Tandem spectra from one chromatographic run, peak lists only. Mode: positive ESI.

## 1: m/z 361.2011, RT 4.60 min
168.0818;100.0,
144.1027;43.9,
169.0862;16.2,
167.0741;8.1,
112.0760;5.4,
145.1062;4.2

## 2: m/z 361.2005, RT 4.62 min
168.0819;100.0,
144.1030;38.5,
169.0865;19.6,
167.0739;7.3,
130.0875;6.7,
184.0767;5.9,
112.0772;5.3,
145.1065;4.8,
170.0963;4.4

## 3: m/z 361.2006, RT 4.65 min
168.0818;100.0,
130.0878;29.1,
169.0869;18.0,
144.1030;16.2,
167.0744;8.1,
184.0759;5.8

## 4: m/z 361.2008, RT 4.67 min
168.0821;100.0,
130.0873;29.2,
169.0865;18.5,
144.1033;11.8,
167.0750;8.0

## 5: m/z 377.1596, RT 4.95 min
98.0072;100.0,
155.0285;53.4,
250.1613;42.7,
172.0434;39.2,
229.0634;38.3,
268.1717;23.2,
154.0332;22.8,
185.0746;20.4,
300.1379;16.6,
203.0876;14.8,
230.0678;8.3,
251.1583;7.5,
157.0258;7.2,
99.0131;6.5,
169.0800;5.5

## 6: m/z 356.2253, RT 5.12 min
168.0818;100.0,
144.1031;47.9,
169.0850;43.8,
145.1068;19.1,
167.0727;11.4,
170.0961;5.1

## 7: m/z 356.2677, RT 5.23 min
168.0819;100.0,
169.0856;50.0,
144.1031;38.0,
145.1048;10.3,
167.0744;9.0,
119.0858;8.3,
112.0767;5.4,
213.1641;5.0,
356.2694;4.4,
170.0917;4.4,
105.0710;4.2,
159.1186;4.1

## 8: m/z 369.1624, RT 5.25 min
156.0497;100.0,
98.0070;60.2,
213.0703;40.2,
355.2628;32.0,
250.1603;23.9,
187.0907;17.2,
93.0721;7.9,
213.1642;7.9,
126.0392;7.7,
247.1685;7.4,
117.0687;7.3,
159.1136;6.7,
254.2027;6.7,
199.1477;6.5,
145.0975;6.2,
105.0720;6.0,
273.1889;5.8,
185.1372;5.7

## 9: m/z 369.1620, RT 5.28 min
98.0073;100.0,
155.0285;65.0,
250.1597;35.0,
156.0490;25.0,
187.0908;23.4,
213.0701;21.7,
138.0382;16.0,
284.1439;13.6,
268.1695;12.7,
169.0806;11.9,
195.0596;10.3,
251.1629;8.8,
117.0715;7.3,
99.0098;5.2,
120.0818;5.0,
140.0545;4.8,
91.0554;4.8,
100.0028;4.5

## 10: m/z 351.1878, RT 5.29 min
168.0823;100.0,
169.0882;38.9,
144.1014;15.3,
167.0767;4.9,
101.0993;4.6,
156.0815;4.3,
170.0976;4.3,
287.1369;4.1

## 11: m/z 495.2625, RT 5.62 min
435.2495;100.0,
436.2524;27.9,
437.2621;21.3,
438.2550;7.1,
493.3110;7.0,
413.2701;5.6,
447.2414;5.1

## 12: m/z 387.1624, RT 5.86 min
136.9227;100.0,
154.9337;84.1,
172.9434;43.0,
190.9557;25.5,
305.1106;24.8,
323.1214;24.6,
341.1304;21.4,
359.1436;11.7,
261.1774;6.2,
138.9199;5.3,
243.1645;4.9,
342.1387;4.6,
326.8641;4.4,
360.1371;4.1

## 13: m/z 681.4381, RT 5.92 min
415.2823;100.0,
293.2207;47.6,
416.2851;24.7,
433.2938;11.6,
294.2250;4.1

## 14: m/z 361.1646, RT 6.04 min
140.0540;100.0,
98.0073;46.1,
197.0753;34.8,
250.1600;19.2,
171.0961;15.7,
141.0568;8.7,
268.1501;7.6,
117.0713;5.8,
120.0819;4.1

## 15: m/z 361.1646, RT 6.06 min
140.0542;100.0,
98.0072;46.7,
197.0753;34.7,
250.1603;19.0,
171.0964;15.6,
141.0568;9.1,
268.1494;7.1,
117.0712;6.0,
120.0825;4.7

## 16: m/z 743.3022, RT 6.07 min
743.3005;100.0,
573.2155;40.1,
574.2172;11.6,
727.4030;6.7,
311.1260;3.7,
741.2906;3.0,
277.2162;2.7,
575.2289;2.7,
699.3073;2.2,
458.2069;2.0

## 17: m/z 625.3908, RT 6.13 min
622.0286;100.0,
623.0319;27.5,
625.3913;21.6,
540.0063;12.5,
477.9914;4.8,
558.0176;4.0

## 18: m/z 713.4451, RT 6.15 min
713.4454;100.0,
133.0874;0.9

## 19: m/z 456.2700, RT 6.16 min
456.2686;100.0,
133.0875;9.5,
89.0608;9.1,
147.0817;8.9,
393.2094;8.3,
437.2353;7.8,
453.2630;7.7,
261.1326;6.5,
451.2284;6.5,
305.1572;5.8,
191.1065;4.8,
349.1844;4.7,
453.7614;4.0,
407.2051;3.4,
421.2221;3.2,
287.1502;3.0,
377.1965;2.8,
156.0763;2.7

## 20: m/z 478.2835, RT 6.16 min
478.2829;100.0,
133.0878;12.0,
89.0617;7.6,
437.2373;7.5,
393.2098;7.5,
305.1589;7.2,
147.0814;5.7,
475.7740;4.4,
475.2755;4.0,
261.1312;3.9,
349.1855;3.7,
451.2303;3.5,
191.1086;3.3,
177.1135;3.3,
465.2457;2.5,
421.2256;2.4,
407.2053;2.2,
199.0976;2.1

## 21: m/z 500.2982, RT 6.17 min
500.2961;100.0,
133.0871;9.3,
89.0609;7.7,
481.2621;6.5,
437.2361;6.5,
495.2554;4.7,
177.1145;4.6,
147.0812;4.6,
393.2086;4.3,
305.1580;3.5,
349.1825;3.1,
497.2884;3.0,
497.7881;2.4,
144.0779;2.4,
465.2480;2.3,
451.2325;2.2,
313.2767;2.0,
199.0963;1.9

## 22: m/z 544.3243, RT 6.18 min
544.3224;100.0,
133.0874;8.3,
89.0615;5.7,
481.2617;5.5,
525.2881;4.9,
437.2392;4.7,
177.1132;4.0,
539.2856;3.4,
393.2117;3.4,
541.3115;3.3,
147.0821;2.9,
349.1832;2.8,
144.0785;2.7,
191.1082;2.0,
495.2577;1.9,
166.0917;1.8,
305.1580;1.6,
221.1391;1.5

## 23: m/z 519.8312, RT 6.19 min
133.0871;100.0,
89.0609;61.0,
481.2603;56.4,
177.1146;36.0,
437.2356;35.1,
393.2097;32.4,
495.2544;27.8,
147.0815;26.8,
144.0781;25.7,
305.1600;18.9,
349.1838;18.6,
451.2325;18.2,
124.0825;17.9,
191.1088;15.7,
184.0741;15.4,
517.2941;15.3,
221.1387;12.9,
259.2066;12.7

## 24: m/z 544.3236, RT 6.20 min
544.3224;100.0,
133.0871;8.6,
89.0616;6.5,
525.2874;5.2,
481.2623;4.6,
177.1124;4.2,
144.0785;3.6,
437.2398;3.2,
393.2089;3.1,
539.2861;2.8,
147.0814;2.6,
541.3106;2.3,
349.1834;2.1,
541.8155;1.9,
166.0914;1.8,
305.1565;1.8,
495.2575;1.7,
542.3194;1.5

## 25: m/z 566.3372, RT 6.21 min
566.3352;100.0,
294.2061;17.2,
133.0878;8.2,
89.0614;5.8,
525.2890;4.8,
177.1128;4.6,
481.2632;3.8,
144.0780;3.5,
393.2117;3.5,
437.2350;2.9,
295.2056;2.7,
563.3275;1.8,
563.8327;1.7,
188.1064;1.7,
166.0911;1.7,
539.2833;1.6,
305.1580;1.5,
349.1838;1.5

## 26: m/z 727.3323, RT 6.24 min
727.3316;100.0,
627.3998;2.8,
625.3964;2.1,
313.2740;2.0,
133.0871;1.9,
277.2165;1.8,
626.3938;1.6,
628.4008;0.9,
607.3861;0.9,
177.1143;0.8,
647.4366;0.7,
233.1878;0.7,
294.2056;0.7,
459.3462;0.6,
460.2615;0.5

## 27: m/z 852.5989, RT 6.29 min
316.1871;100.0,
581.3841;71.1,
582.3870;26.2,
328.1807;14.7,
757.4714;11.6,
310.1708;8.0,
399.2178;6.2,
583.3892;5.0,
758.4742;4.7,
537.3953;4.7,
599.3950;4.3

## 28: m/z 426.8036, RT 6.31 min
328.1807;100.0,
284.1913;96.1,
302.2014;69.7,
310.1697;59.4,
90.0566;48.6,
266.1809;46.8,
346.1914;21.6,
241.1493;16.9,
285.1930;16.9,
259.1580;16.1,
329.1864;14.9,
303.2048;11.1,
311.1736;11.1,
223.1389;9.9,
399.2174;9.8,
320.2124;9.2,
272.2231;9.2,
267.1853;6.9

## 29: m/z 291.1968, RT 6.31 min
284.1904;100.0,
266.1805;64.4,
223.1371;21.0,
241.1493;16.1,
259.1625;16.0,
282.1761;12.5,
285.1942;12.5,
235.0644;12.2,
261.1768;10.8,
243.1650;9.4,
267.1859;8.8,
264.1662;7.9,
128.0024;7.3,
277.1713;7.2,
81.0716;7.1,
112.0382;6.8,
288.1846;6.3,
90.0572;6.1

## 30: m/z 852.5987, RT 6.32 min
316.1871;100.0,
581.3836;60.4,
582.3874;22.2,
757.4699;15.7,
328.1821;13.4,
310.1716;7.5,
758.4755;6.4,
399.2193;4.8,
583.3909;4.4

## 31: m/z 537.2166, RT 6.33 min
494.1621;100.0,
495.1666;44.9,
537.2152;22.7,
402.1121;21.7,
496.1705;6.9,
403.1154;5.4,
407.1170;5.3,
418.1795;4.5

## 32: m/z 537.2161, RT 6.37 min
494.1612;100.0,
495.1656;34.9,
402.1108;31.4,
537.2162;27.2,
407.1179;10.5,
403.1135;8.1,
535.3243;5.7,
418.1849;5.2,
500.3017;5.1,
496.1638;4.9,
417.1683;4.6,
422.1380;4.4

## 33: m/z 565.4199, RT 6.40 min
294.2058;100.0,
263.2022;19.6,
133.0867;19.1,
219.1750;18.1,
295.2098;16.3,
89.0620;10.9,
498.2545;7.6,
121.0655;7.5,
177.1156;6.6,
264.2050;6.1,
147.0813;5.8,
165.0917;5.3,
316.1848;4.9

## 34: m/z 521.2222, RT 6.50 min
521.2195;100.0,
459.2538;30.8,
339.2938;28.1,
313.2746;9.5,
352.2875;9.1,
460.2499;8.8,
173.0219;8.4,
519.3319;6.3,
104.1103;5.9,
129.0991;5.8,
155.0082;5.3

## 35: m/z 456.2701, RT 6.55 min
456.2695;100.0,
453.2614;10.1,
121.0659;8.9,
453.7614;7.4,
133.0864;5.4,
451.2302;4.9,
233.1904;4.6,
89.0614;4.6,
407.2049;4.1,
287.1496;4.0,
363.1768;3.6,
147.0813;2.7,
165.0932;2.6,
199.0958;2.3,
313.2733;2.2,
454.2689;2.2,
177.1123;2.2,
271.1524;2.1

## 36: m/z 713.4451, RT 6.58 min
713.4453;100.0

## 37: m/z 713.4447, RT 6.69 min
713.4449;100.0

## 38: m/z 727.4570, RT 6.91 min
727.4587;100.0

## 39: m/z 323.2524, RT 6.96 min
323.2513;100.0,
113.0182;19.8,
127.0341;11.8,
114.0262;3.8

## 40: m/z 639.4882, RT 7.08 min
357.2320;100.0,
339.2215;93.0,
375.2428;33.8,
639.4861;27.1,
321.2113;21.0,
358.2363;20.3,
340.2245;18.6,
345.2399;5.3,
359.2398;5.1,
376.2498;4.7,
322.2123;4.3

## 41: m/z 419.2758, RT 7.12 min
419.2759;100.0,
339.2195;18.7,
357.2318;10.2,
321.2099;9.4,
293.1378;8.5,
340.2251;8.1,
137.0594;6.9,
301.2142;4.7

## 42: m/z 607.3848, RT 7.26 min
607.3853;100.0,
133.0869;14.5,
177.1123;9.0,
188.1037;6.8,
166.0894;6.0,
316.1807;4.4,
89.0614;4.2,
343.2220;4.2

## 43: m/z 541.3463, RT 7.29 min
541.3450;100.0,
538.3473;15.3,
133.0863;6.5,
538.8362;5.4

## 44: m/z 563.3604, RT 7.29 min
563.3586;100.0,
133.0881;7.9

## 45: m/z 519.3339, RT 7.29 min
519.3313;100.0,
133.0877;9.2,
517.3672;8.0,
89.0609;5.9,
184.0721;5.8,
188.1043;5.8

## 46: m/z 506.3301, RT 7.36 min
488.3200;100.0,
489.3253;36.3,
208.0456;14.3,
490.3223;9.3,
171.0979;5.5,
140.0537;4.2

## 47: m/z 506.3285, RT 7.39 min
488.3188;100.0,
489.3240;34.8,
208.0434;12.3,
490.3169;6.1,
140.0553;4.7

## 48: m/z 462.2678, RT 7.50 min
462.2677;100.0,
444.2592;76.6,
208.0439;41.3,
445.2602;28.8,
209.0486;10.5,
446.2649;5.2,
209.0263;4.1,
210.0485;3.2

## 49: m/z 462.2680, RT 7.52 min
462.2695;100.0,
444.2575;74.3,
208.0437;52.1,
445.2579;23.4,
209.0499;8.8,
446.2651;5.8,
209.0266;5.1,
416.2593;3.5,
210.0374;3.5,
206.0334;3.1

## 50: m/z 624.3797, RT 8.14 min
622.0286;100.0,
540.0064;12.5,
477.9893;4.3

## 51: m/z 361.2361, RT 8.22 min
361.2359;100.0,
360.3648;49.9,
361.3721;8.9

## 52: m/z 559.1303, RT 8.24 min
559.1287;100.0,
301.2133;46.3,
356.0729;10.2,
357.0702;9.6,
301.0612;8.5,
358.0685;8.0,
302.2126;7.9,
223.0654;7.8,
209.0276;7.7,
557.3936;5.2

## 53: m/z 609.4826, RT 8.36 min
327.2290;100.0,
328.2315;29.5,
343.2139;4.8

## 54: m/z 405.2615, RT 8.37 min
405.2619;100.0,
360.3272;13.6,
339.2243;10.9,
321.2099;8.5,
357.2324;5.5,
293.1413;4.2,
361.3271;2.9

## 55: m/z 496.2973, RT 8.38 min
496.2954;100.0,
493.3112;20.5,
494.3167;11.6,
80.9494;3.8

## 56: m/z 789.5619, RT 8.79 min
789.5626;100.0,
397.2724;3.7,
415.2820;3.7,
148.0046;2.2,
144.0753;1.6,
254.1442;1.4,
89.0637;1.3

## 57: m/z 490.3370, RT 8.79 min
472.3250;100.0,
473.3302;30.9,
208.0444;9.1,
474.3260;6.5

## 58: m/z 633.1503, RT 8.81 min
633.1479;100.0,
357.0697;17.2,
355.0692;10.7,
225.0623;8.2,
356.0752;7.2,
299.0630;5.9,
223.0653;5.4,
224.0649;5.3,
227.0437;4.6,
283.0483;4.3,
281.0525;4.2,
300.0627;4.1,
361.0229;4.1,
358.0691;3.5,
301.0663;3.3,
267.9970;3.3,
286.0124;3.0,
373.1019;3.0

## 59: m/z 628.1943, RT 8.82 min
355.0695;100.0,
223.0652;50.9,
625.3931;44.8,
356.0718;42.1,
299.0615;28.8,
285.0094;28.4,
225.0444;23.6,
281.0525;21.9,
371.1032;19.4,
626.3971;18.6,
300.0636;17.8,
359.0303;15.8,
341.0194;15.8,
267.0022;15.4,
224.0671;14.7,
357.0656;14.1,
207.0334;10.5,
429.0913;10.2

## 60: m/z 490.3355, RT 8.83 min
472.3257;100.0,
473.3279;42.7,
208.0458;17.3,
474.3285;11.3,
209.0518;4.5

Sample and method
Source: Homo sapiens
Mass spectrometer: maXis
Preparation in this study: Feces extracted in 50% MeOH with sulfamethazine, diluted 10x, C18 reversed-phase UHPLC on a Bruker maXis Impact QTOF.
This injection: method: C18 RP-UHPLC, Bruker maXis Impact; clinical group: HIV infection with opioid and methamphetamine addiction; material: feces; extract: 50% methanol; treatment: with buffer
Dataset: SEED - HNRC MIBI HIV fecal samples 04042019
